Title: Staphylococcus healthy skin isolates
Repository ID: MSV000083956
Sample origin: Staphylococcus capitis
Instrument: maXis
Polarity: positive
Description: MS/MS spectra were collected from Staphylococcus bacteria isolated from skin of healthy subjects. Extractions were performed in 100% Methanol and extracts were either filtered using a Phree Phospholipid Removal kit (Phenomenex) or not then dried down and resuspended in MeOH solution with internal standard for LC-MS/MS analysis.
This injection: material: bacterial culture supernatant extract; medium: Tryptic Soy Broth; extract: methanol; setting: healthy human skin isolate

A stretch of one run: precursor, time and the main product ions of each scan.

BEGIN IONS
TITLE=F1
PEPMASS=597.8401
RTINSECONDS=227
116.0693 37
211.1431 24
227.1006 25
229.1513 100
244.1244 44
245.1244 25
247.1288 22
263.1374 22
326.2052 28
342.1802 39
344.1798 60
360.1861 45
473.2728 70
583.3228 33
END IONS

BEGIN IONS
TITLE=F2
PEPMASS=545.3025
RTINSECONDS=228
116.0663 27
155.0868 28
173.1240 72
201.1203 26
229.1259 31
229.1527 100
230.1534 33
263.1430 34
300.1889 56
326.2057 52
383.2292 89
384.2203 31
463.2491 25
489.2836 24
END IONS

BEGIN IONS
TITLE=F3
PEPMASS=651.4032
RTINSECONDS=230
213.1581 10
215.1385 100
216.1337 8
229.1557 29
230.0841 7
230.1121 15
244.1291 31
245.1124 25
324.1917 7
328.2237 13
360.1940 8
437.2808 8
440.2568 8
635.3414 8
END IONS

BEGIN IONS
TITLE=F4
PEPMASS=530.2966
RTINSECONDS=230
116.0675 39
155.0831 21
195.1107 16
213.1195 15
227.1149 22
229.1539 100
230.1431 20
245.1267 27
255.1094 55
274.1567 19
283.1014 20
284.1145 19
380.1530 19
530.2969 75
END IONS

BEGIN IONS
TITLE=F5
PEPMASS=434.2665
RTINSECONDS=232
86.0923 31
132.0998 100
169.1330 52
197.1246 55
207.1062 24
264.1106 19
279.1739 25
295.1631 31
296.1835 35
328.2142 19
376.2264 19
393.2329 31
394.2531 22
395.2644 38
END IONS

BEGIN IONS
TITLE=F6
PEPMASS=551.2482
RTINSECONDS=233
116.0707 37
120.0796 23
182.0767 20
213.0807 21
215.1390 36
217.1284 27
229.1514 100
230.1169 65
243.1318 24
244.1283 30
245.1125 31
326.2024 66
383.2304 26
549.2725 20
END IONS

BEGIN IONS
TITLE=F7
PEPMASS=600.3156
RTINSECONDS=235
183.1410 37
213.0875 43
217.1283 31
229.1504 100
230.1116 48
247.1171 93
275.1090 32
326.1734 31
326.2161 35
338.1255 35
360.2002 67
383.2274 44
485.2434 50
598.3262 34
END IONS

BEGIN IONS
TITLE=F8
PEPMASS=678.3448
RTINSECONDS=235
116.0700 25
183.1495 47
211.1470 39
229.1532 49
233.1270 36
240.0535 67
245.1100 37
258.0587 66
325.1408 98
326.2082 35
353.1370 39
376.1883 29
450.1745 24
678.3425 100
END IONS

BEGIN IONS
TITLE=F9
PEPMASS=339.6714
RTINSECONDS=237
86.0903 27
116.0697 74
181.0895 19
183.1372 23
211.1454 34
223.1051 18
229.1026 21
231.1160 18
254.0901 23
257.0795 20
258.0608 64
266.0829 34
325.1371 100
326.1443 21
END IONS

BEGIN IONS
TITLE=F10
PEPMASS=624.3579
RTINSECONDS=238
213.1245 9
217.1260 7
229.1527 100
230.1137 11
230.1576 19
245.1106 12
246.1202 12
248.9610 6
283.1272 15
393.1852 16
540.0037 9
621.3256 7
622.0308 96
622.3278 7
END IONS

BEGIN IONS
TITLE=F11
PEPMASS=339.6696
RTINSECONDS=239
116.0679 13
151.1108 22
166.1196 15
185.1600 21
211.1371 28
212.0284 18
240.0489 21
241.0810 13
257.0731 16
258.0668 34
297.1166 13
319.0479 19
325.1396 100
327.1306 15
END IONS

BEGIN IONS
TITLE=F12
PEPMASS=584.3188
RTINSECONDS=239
116.0637 26
211.1461 41
213.1638 33
227.1041 48
227.1577 25
229.1525 67
231.1200 48
242.1467 83
244.1292 48
326.2111 35
344.1751 100
356.1660 54
360.1905 95
455.2588 52
END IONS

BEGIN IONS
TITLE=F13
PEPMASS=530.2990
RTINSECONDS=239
116.0697 29
134.0692 13
136.0747 14
211.1422 16
215.1480 23
227.1188 13
229.1531 100
255.1307 16
283.1046 24
318.1748 16
326.2044 16
418.1905 16
527.2935 13
530.3048 59
END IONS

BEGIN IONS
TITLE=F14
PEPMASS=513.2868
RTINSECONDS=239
164.0848 19
187.0708 23
199.1414 20
227.1076 26
229.0967 17
229.1581 50
245.1110 100
255.1120 28
270.1151 16
342.1735 17
447.1797 18
472.2850 17
480.2691 23
498.2159 18
END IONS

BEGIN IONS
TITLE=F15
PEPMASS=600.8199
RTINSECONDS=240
116.0664 25
217.1265 28
229.1551 100
233.1242 27
235.1436 25
244.1338 30
286.1707 22
294.1377 26
312.1564 30
344.1819 42
383.2293 69
384.2342 25
411.2184 45
412.2144 26
END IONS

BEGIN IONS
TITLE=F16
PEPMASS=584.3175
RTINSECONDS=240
183.1514 52
211.1430 72
219.0886 29
229.1519 100
231.1190 77
259.1211 82
326.2050 59
327.2054 78
344.1773 30
356.1624 50
360.1929 34
361.1967 29
469.2460 67
584.3120 68
END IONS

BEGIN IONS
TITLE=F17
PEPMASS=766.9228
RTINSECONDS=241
169.1312 31
227.0998 34
245.1288 31
296.1948 17
344.1805 100
345.1849 29
381.2056 31
409.2064 54
427.2737 16
508.2797 49
583.3222 65
584.3283 33
607.3432 58
608.3342 23
END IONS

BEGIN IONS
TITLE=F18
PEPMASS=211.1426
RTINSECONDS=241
86.0816 13
136.1045 4
148.1220 12
164.1079 6
182.1238 13
194.1141 9
211.1398 100
END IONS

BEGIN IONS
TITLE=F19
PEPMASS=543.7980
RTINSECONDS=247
116.0703 100
120.0548 19
183.1528 10
190.0909 11
215.0963 9
221.1083 9
229.1557 33
233.1374 27
250.1043 12
254.1399 11
283.1116 12
326.2010 12
337.1533 10
392.1860 11
END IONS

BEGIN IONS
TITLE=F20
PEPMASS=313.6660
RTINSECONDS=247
116.0687 50
117.0734 6
160.0529 10
178.0603 21
179.0617 8
183.1516 7
188.0391 6
205.0628 6
206.0574 19
226.1467 5
273.1281 100
274.1364 21
301.1266 49
302.1296 9
END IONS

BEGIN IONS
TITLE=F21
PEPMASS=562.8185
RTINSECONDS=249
116.0681 37
118.0858 34
171.1472 42
185.0880 31
199.1090 25
199.1399 73
227.1077 61
229.1089 32
229.1489 100
230.1113 28
245.1093 31
342.1617 30
344.1777 82
353.2253 28
END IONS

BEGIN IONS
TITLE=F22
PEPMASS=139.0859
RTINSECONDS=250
94.0661 5
96.0631 2
109.0762 9
121.0763 30
139.0839 100
END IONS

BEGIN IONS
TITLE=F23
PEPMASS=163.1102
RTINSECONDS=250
105.9664 5
107.0496 50
135.0598 19
135.0764 34
145.0629 25
163.1083 100
END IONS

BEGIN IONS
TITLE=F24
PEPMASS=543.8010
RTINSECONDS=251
116.0713 100
207.1144 6
215.1406 6
217.1311 8
218.0927 4
229.1491 32
233.1364 18
245.1082 11
245.1263 7
250.0938 4
261.1338 21
337.1673 8
358.1614 5
386.1756 5
END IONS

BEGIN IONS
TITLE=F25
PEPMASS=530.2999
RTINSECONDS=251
102.0584 15
116.0731 18
118.0833 12
119.0926 14
127.0860 12
158.0440 12
201.1180 18
229.1226 13
229.1531 100
230.1294 11
250.0639 11
302.1530 11
511.2776 11
530.2957 33
END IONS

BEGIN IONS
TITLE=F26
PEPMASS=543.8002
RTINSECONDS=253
116.0705 100
211.1462 15
229.1109 11
229.1546 51
230.1087 15
233.1405 17
245.1134 9
283.1794 10
284.1445 9
358.1784 12
360.1818 14
507.9923 10
541.2943 10
541.3319 9
END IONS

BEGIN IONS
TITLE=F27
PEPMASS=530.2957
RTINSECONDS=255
116.0692 15
183.1514 18
229.1493 80
242.1358 10
244.1142 12
246.1263 12
302.1493 14
326.2149 12
386.1239 10
425.7327 13
438.2162 10
512.2660 10
528.2701 18
530.2968 100
END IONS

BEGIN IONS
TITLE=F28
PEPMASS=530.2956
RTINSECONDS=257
97.0365 14
116.0738 18
118.0788 14
183.1530 25
229.1537 100
230.1368 17
255.0968 14
264.1564 25
299.0888 18
376.2301 26
441.1053 15
472.1543 14
528.2479 23
530.2918 42
END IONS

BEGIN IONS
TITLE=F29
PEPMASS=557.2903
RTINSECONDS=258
215.1426 14
229.1541 17
230.0952 9
244.1312 8
245.0740 8
245.1123 100
246.1147 13
259.1819 10
287.1719 8
342.1798 10
360.1863 26
373.1612 10
383.2307 9
427.2757 8
END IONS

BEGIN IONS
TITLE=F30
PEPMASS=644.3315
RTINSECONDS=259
116.0723 6
177.1139 7
183.1454 9
227.1157 8
229.1549 100
230.1520 11
255.1100 18
283.1097 14
340.1826 15
342.2388 6
388.1857 10
416.1813 17
494.2594 6
624.3455 8
END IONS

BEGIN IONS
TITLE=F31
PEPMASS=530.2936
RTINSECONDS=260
116.0705 17
155.0731 15
200.0649 24
205.1243 16
229.1539 100
230.1575 39
231.1084 15
243.1050 17
244.1088 20
267.1269 40
267.1855 19
366.0981 17
397.2229 16
530.3014 66
END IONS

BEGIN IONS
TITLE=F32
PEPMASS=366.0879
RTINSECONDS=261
116.0475 8
116.0679 11
118.0793 10
190.1533 11
217.0890 9
228.1231 8
286.0984 10
289.1058 8
299.0313 9
303.1125 10
324.0813 10
348.0765 100
349.0774 27
351.0897 10
END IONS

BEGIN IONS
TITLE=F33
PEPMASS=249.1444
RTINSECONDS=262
161.0602 20
193.1223 18
233.2086 11
249.1424 100
END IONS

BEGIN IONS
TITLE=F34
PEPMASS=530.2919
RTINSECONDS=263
86.0908 17
87.0437 17
110.0664 13
183.1465 24
201.1163 17
228.1218 13
229.1518 100
233.0951 13
251.1667 16
268.1120 13
293.0557 18
368.7029 15
486.2655 15
530.2922 55
END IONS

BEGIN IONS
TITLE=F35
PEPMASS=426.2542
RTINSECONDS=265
116.0701 19
133.0641 19
157.0836 24
172.0802 26
184.1501 22
187.0943 20
215.1401 100
246.1081 26
309.1794 44
311.1969 31
319.0559 22
389.1996 21
423.1811 23
424.2363 33
END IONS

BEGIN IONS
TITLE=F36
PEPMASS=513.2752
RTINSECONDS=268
101.0552 10
199.1478 16
221.1404 9
228.1105 10
229.1139 12
229.1551 28
244.1263 15
245.1120 100
279.0938 12
302.1338 17
323.1559 10
391.7299 10
428.2218 10
455.2576 11
END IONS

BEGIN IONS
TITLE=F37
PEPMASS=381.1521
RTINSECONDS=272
105.0219 9
106.0375 10
118.0731 8
145.1248 8
163.0568 7
171.1160 7
188.0962 8
217.1337 8
232.0904 9
273.1386 13
279.2083 11
280.1421 9
336.1887 8
381.1522 100
END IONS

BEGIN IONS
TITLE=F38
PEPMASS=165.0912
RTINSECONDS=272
120.0801 7
122.0917 2
123.0438 6
165.0922 100
END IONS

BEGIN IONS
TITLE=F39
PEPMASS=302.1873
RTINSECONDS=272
102.0478 10
130.0454 13
148.0276 10
148.0598 9
167.1068 12
177.1430 10
178.1389 9
187.1118 10
226.2160 9
235.1710 10
256.1822 11
261.0670 13
263.1151 14
302.1838 100
END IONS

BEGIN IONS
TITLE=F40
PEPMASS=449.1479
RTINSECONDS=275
88.1008 16
142.1065 17
151.0164 31
175.0157 26
184.0753 15
221.1001 14
245.0379 18
264.0826 19
280.1282 17
337.0207 66
341.2347 15
393.0779 100
395.0877 16
449.1423 32
END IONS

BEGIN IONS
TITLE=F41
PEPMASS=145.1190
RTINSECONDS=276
84.9571 3
89.0532 32
121.9545 11
122.0225 15
145.1218 100
END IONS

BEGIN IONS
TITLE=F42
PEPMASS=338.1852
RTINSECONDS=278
171.0974 72
209.0867 42
218.0950 52
232.0977 49
233.1689 49
244.1237 100
247.1364 65
261.0817 46
278.2218 70
280.1602 59
291.1511 73
309.1192 72
331.1945 64
331.2299 57
END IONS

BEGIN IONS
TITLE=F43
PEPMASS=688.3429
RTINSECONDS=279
183.1493 27
211.1478 56
222.0648 29
229.1568 46
240.0764 34
268.0654 31
326.2065 97
327.2075 50
335.1114 26
335.1499 100
363.1463 83
460.1986 43
573.2783 77
688.3449 75
END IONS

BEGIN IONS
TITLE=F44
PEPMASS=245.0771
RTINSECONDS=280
120.0805 5
170.0976 5
245.0790 100
END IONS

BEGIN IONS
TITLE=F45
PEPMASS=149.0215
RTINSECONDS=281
121.0300 11
149.0210 100
END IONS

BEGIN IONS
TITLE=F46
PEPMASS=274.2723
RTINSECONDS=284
178.0354 9
183.1715 12
233.1087 14
245.1073 11
251.0455 9
256.2354 12
274.2693 100
END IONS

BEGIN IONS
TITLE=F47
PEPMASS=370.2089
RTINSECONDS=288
132.0979 7
183.1501 23
188.0457 23
206.0598 13
211.1511 9
229.1144 9
229.1534 100
230.1596 14
231.1212 7
273.1365 38
274.1340 16
301.1221 27
302.1351 7
323.0947 6
END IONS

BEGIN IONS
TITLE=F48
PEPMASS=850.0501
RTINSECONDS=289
217.1295 8
230.9105 8
332.1669 10
344.1674 9
380.0082 10
411.9300 9
451.9516 9
453.7596 10
655.1191 8
675.9844 13
807.8571 9
808.0002 100
808.9957 30
850.0530 44
END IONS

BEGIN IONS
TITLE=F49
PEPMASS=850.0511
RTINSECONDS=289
133.0594 10
236.9568 9
322.1464 9
326.1764 9
335.9657 9
337.9394 11
339.9518 9
342.9210 10
431.9291 9
500.9642 10
807.8926 12
808.0132 100
809.0033 33
850.0549 96
END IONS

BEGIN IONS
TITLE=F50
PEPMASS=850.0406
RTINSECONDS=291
161.0356 13
169.0243 9
237.9738 10
248.8990 14
268.9263 9
319.9211 13
535.2037 9
563.9862 11
615.1815 8
634.3369 9
675.9970 24
807.9896 100
809.0087 23
850.0407 55
END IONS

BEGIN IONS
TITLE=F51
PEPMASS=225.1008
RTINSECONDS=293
209.1014 28
216.7614 5
225.1014 100
END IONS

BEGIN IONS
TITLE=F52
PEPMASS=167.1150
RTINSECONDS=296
84.9615 18
103.0552 19
120.0767 66
121.0729 13
125.9870 18
139.1047 27
143.9801 11
144.1032 12
144.1448 5
162.0055 61
167.1137 100
END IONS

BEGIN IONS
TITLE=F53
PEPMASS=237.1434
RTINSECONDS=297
180.1481 6
237.1433 100
END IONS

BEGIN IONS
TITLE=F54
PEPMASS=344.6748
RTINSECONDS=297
116.0683 96
166.1157 18
172.1394 14
228.1445 14
229.1452 30
250.0467 22
253.0899 15
268.0261 16
268.0648 44
271.1400 13
279.1435 15
332.0662 14
335.1475 100
336.1522 20
END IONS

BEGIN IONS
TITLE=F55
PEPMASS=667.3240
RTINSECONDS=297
116.0677 10
167.0515 7
169.1348 11
195.0520 9
245.1131 7
264.1110 73
265.1258 14
292.1031 100
293.1111 35
339.1323 8
360.1917 16
435.1565 8
592.2725 11
657.3542 8
END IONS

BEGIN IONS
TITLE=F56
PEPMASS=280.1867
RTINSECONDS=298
125.0471 4
201.0517 6
234.1132 6
261.2151 4
278.2081 5
280.1837 100
END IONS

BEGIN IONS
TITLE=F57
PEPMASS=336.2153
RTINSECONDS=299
136.0507 14
136.0759 43
165.0554 63
166.0553 20
170.8978 17
171.0932 14
182.0806 100
183.0681 18
183.0965 20
184.0757 16
195.0747 16
244.1211 14
289.0921 12
291.2273 18
END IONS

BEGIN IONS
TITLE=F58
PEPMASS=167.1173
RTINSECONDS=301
120.0800 20
144.0019 21
162.0020 28
167.1178 100
END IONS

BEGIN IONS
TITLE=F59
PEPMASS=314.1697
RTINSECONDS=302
124.1135 10
169.0832 3
169.1278 8
216.0809 11
242.0860 8
269.0865 12
294.8540 4
297.1969 8
307.0755 6
314.1664 100
END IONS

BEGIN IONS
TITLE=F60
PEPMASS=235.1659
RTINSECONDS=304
113.0636 14
170.0974 13
230.0000 8
235.1641 100
END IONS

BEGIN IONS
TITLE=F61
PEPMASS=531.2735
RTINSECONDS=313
118.0916 4
119.0847 100
120.0819 4
133.0555 6
199.1170 4
235.1498 6
243.1047 3
263.1252 14
264.1307 3
307.1139 4
397.2024 8
411.1731 6
415.2009 5
531.2701 23
END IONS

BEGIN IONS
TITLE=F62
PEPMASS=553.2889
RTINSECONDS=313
75.0717 13
119.0809 9
139.0864 100
232.1110 10
238.1043 12
252.1203 13
280.1577 11
282.1457 12
415.2074 29
416.1625 9
416.1898 10
416.2169 13
437.1578 9
453.9402 12
END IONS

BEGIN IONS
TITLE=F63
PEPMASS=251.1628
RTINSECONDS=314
192.0724 8
233.1171 8
233.1544 12
251.1600 100
END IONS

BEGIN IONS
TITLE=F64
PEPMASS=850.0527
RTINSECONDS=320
195.0588 11
244.1324 9
245.9391 9
359.9552 14
451.9348 10
503.9521 9
562.2715 10
563.9727 9
675.9936 23
807.9923 100
808.9407 14
809.0107 26
847.3459 9
850.0640 26
END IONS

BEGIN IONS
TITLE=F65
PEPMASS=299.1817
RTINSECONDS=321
116.0686 13
172.9574 8
201.1530 10
235.1380 10
239.2365 7
253.2567 11
258.2480 12
261.9850 11
299.1820 100
END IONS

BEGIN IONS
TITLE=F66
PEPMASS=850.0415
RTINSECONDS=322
98.0265 13
247.9253 9
277.9422 9
431.9398 12
543.9717 17
563.9676 11
583.9633 10
675.9602 15
675.9977 19
676.9894 11
693.9958 10
808.0024 100
809.0254 11
810.0170 15
END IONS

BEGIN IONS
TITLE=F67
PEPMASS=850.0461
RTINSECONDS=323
182.9652 8
201.1081 9
227.9231 17
359.9293 10
604.8033 9
675.9894 15
807.9948 100
808.0600 14
808.8463 10
808.9832 28
809.0128 34
810.0139 10
848.3741 9
850.0556 85
END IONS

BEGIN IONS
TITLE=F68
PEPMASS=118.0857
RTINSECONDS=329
117.0735 9
118.0407 20
118.0873 100
END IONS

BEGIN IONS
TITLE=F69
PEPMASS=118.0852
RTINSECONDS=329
118.0520 10
118.0874 100
118.1195 4
END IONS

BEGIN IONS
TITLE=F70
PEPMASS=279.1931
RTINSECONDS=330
97.0679 94
97.0993 71
105.0739 81
106.0715 100
197.1241 85
229.0329 81
277.2340 75
END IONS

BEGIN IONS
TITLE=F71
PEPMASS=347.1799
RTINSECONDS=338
142.1144 44
197.1281 67
205.1388 79
211.0584 100
229.1639 22
234.1565 41
261.0833 40
263.8633 46
264.8858 42
322.9100 27
324.1976 60
345.1383 51
END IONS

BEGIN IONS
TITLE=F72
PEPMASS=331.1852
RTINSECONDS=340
149.0585 16
219.1165 12
255.2181 11
257.0710 20
268.2610 18
271.0674 16
274.1613 7
289.0742 19
307.0244 23
307.0590 11
311.1978 6
329.1683 9
331.1862 100
END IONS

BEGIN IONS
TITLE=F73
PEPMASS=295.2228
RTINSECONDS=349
127.1078 10
227.1210 16
252.1063 9
266.9158 7
273.0048 13
293.1605 22
295.2192 100
END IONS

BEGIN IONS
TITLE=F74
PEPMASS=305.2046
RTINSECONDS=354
129.1001 86
165.1396 82
166.0480 38
245.0345 55
247.1275 100
END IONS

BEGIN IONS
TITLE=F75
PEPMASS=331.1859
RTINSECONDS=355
120.9624 10
134.1014 4
223.1385 15
255.2323 10
271.2121 10
272.2282 4
275.1541 7
329.0186 8
331.1821 100
END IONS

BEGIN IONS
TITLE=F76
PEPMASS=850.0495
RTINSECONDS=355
232.9174 12
237.9600 10
246.9238 10
317.9330 10
327.1629 10
496.9403 10
535.1998 11
572.2118 10
675.9736 21
676.0095 18
807.9544 30
808.0066 100
808.9890 13
850.0380 24
END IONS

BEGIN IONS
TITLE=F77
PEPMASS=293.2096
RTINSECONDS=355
179.0693 14
193.9880 16
222.1102 13
233.1263 12
235.1203 10
245.9704 23
268.9964 10
293.2067 100
END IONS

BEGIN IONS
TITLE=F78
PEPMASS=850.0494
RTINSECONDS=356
199.1099 19
293.2058 15
320.9235 12
331.0990 14
340.9124 14
429.9791 22
500.9884 13
523.9490 20
675.8112 18
675.9831 31
807.8546 14
808.0103 100
809.0076 36
850.0613 69
END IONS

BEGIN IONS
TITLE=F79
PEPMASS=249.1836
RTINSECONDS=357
133.0619 43
137.0637 67
193.1207 100
203.1179 40
242.9596 75
END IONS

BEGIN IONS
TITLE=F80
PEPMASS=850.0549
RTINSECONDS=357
236.9601 12
237.9078 9
252.1008 10
319.9344 12
325.9049 13
397.2245 9
420.1563 9
452.9510 9
523.9550 10
543.9368 11
675.9790 10
807.9186 9
807.9976 100
808.9924 11
END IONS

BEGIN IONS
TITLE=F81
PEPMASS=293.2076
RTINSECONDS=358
197.0456 11
205.0303 7
215.0972 10
235.1654 15
256.2445 13
277.2032 9
293.2063 100
END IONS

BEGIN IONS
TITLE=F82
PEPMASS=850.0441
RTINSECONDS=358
227.9250 7
344.9691 8
431.9469 7
451.9506 15
487.0398 7
495.8827 7
543.9401 7
563.9671 9
656.0123 9
675.9681 9
807.9139 11
808.0013 100
808.9949 21
850.0358 41
END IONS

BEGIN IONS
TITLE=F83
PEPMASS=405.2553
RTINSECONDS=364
196.8636 10
205.1010 10
233.1016 10
250.1850 3
267.1906 11
294.1286 14
305.0680 9
371.0610 8
371.1470 9
403.2415 10
405.2562 100
END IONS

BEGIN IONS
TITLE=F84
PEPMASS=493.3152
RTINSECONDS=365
171.0687 100
201.1113 45
204.0936 45
213.1539 69
229.1231 52
231.9956 49
242.2846 57
263.1374 55
299.1484 52
303.0217 58
306.1324 67
381.1960 48
415.1601 46
448.9547 61
END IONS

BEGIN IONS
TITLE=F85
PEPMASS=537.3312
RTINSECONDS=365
161.1009 99
201.1333 49
282.9591 88
289.1318 61
322.1898 73
325.0676 55
340.2120 49
351.0195 49
385.2038 69
450.2411 78
477.1714 48
488.8237 55
489.1819 63
534.3544 100
END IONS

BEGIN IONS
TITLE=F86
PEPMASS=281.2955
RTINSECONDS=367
112.0378 64
165.1291 89
193.1313 65
240.1116 76
250.7955 85
276.0624 44
279.2880 100
END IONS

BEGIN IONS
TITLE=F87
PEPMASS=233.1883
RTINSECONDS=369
107.0485 15
135.0794 73
149.0976 22
161.0878 21
163.1076 51
177.1058 16
215.9633 14
228.0314 17
233.1847 100
END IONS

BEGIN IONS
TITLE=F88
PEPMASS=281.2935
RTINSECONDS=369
164.9275 8
179.1769 12
193.1596 16
223.0667 11
253.9356 9
281.2941 100
END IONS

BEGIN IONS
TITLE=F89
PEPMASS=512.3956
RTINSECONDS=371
123.1159 18
205.0282 13
232.9208 10
254.2409 12
255.2339 25
283.1467 19
312.2028 11
312.2844 43
313.2957 26
322.0545 10
349.2354 20
395.2762 11
397.1164 14
512.3995 100
END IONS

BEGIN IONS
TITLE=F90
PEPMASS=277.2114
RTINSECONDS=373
82.0254 10
114.0847 6
219.1060 9
221.0418 4
259.0838 4
274.1607 4
277.2084 100
END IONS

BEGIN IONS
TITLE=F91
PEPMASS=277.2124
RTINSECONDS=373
115.1053 63
130.0482 69
164.9217 61
193.1231 75
220.1193 100
222.1127 69
233.1422 69
248.8770 48
END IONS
